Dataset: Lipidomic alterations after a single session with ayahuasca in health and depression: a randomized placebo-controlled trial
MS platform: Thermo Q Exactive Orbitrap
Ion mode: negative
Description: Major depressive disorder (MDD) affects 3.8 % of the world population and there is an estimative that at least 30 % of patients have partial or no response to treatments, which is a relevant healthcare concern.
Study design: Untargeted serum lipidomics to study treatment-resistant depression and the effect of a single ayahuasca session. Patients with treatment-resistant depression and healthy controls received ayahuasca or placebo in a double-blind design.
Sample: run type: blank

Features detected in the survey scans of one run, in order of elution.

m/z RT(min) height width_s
441.0178 13.46 3.6e6 16
599.0072 13.46 1.8e6 12
343.0370 13.46 1.1e6 18
285.0262 13.46 1.1e6 17
574.9504 13.46 8.4e5 8
217.0881 13.46 6.7e5 23
374.9921 13.47 3.9e7 18
696.9878 13.47 2.8e6 10
457.9989 13.47 2.2e6 15
772.9741 13.47 1.2e6 17
301.0108 13.47 7.0e5 17
224.9929 13.47 6.9e5 20
460.9885 13.47 6.3e5 16
756.9960 13.47 4.9e5 12
359.0147 13.48 1.3e7 18
614.9846 13.48 5.3e6 18
365.0316 13.48 1.5e6 19
778.9913 13.48 8.3e5 12
674.9933 13.48 6.6e5 9
622.0047 13.48 5.6e5 18
472.9692 13.48 5.4e5 12
217.0030 13.50 2.5e8 28
201.0255 13.50 4.5e7 26
532.9814 13.50 6.3e6 16
203.0231 13.50 6.1e6 25
517.0037 13.50 3.1e6 15
690.9710 13.50 1.5e6 13
681.0101 13.50 9.2e5 9
314.9800 13.50 5.5e5 19
854.9763 13.50 4.8e5 15
220.9958 13.51 5.4e6 27
501.0264 13.51 5.8e5 13
376.9875 13.51 4.8e5 12
686.5688 13.52 1.4e6 6
659.5509 13.52 1.0e6 5
778.5871 13.52 8.1e5 8
174.9924 13.54 5.7e5 25
197.9632 13.57 5.2e5 7
217.0116 13.58 9.3e5 26
775.6128 13.63 1.2e6 4
776.6158 13.63 1.1e6 5
778.5872 13.63 8.9e5 4
132.8678 13.66 1.4e6 18
134.8651 13.66 7.2e5 17
670.5738 13.66 6.2e5 4
281.2486 13.68 5.3e6 3
279.2329 13.68 6.2e5 3
253.2173 13.68 5.8e5 4
194.9281 13.75 7.4e5 6
254.9493 13.76 1.1e6 6
276.9312 13.76 1.0e6 6
200.9451 13.76 5.8e5 6
358.9342 13.76 4.9e5 5
146.9659 13.80 2.3e7 13
